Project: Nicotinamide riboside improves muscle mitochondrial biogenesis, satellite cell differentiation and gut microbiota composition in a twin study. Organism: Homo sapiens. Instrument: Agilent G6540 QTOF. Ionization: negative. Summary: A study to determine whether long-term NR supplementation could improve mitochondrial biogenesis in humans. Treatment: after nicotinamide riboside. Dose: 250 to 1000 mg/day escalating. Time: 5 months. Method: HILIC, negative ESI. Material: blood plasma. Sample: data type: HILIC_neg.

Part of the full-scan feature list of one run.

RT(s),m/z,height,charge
269,382.998,7.8e2,-
269,296.995,7.7e2,-
269,630.995,7.7e2,-
269,899.004,7.7e2,-
270,400.992,1.0e3,-
270,472.998,1.0e3,-
270,406.990,8.3e2,-
270,567.001,8.2e2,-
270,546.997,7.7e2,-
270,670.993,7.7e2,-
271,488.998,9.3e2,-
271,903.010,9.0e2,-
271,648.999,8.3e2,-
271,428.995,8.2e2,-
271,596.996,8.2e2,-
271,291.002,7.9e2,-
271,568.999,7.7e2,-
271,396.990,1.1e3,-
271,586.993,1.1e3,-
271,440.998,1.0e3,-
271,356.991,1.0e3,-
271,318.989,9.7e2,-
271,478.992,8.9e2,-
271,592.999,8.9e2,-
271,797.004,8.8e2,-
271,452.991,8.7e2,-
271,869.003,8.2e2,-
271,735.009,7.7e2,-
272,769.006,9.1e2,-
272,517.002,7.6e2,-
272,394.983,9.7e2,-
272,430.997,8.9e2,-
272,354.994,8.3e2,-
273,453.000,1.2e3,-
277,589.900,7.7e2,-
279,1268.768,1.2e3,-
280,962.826,9.5e2,-
280,1336.762,9.3e2,-
280,1302.766,8.0e2,-
280,894.842,1.1e3,-
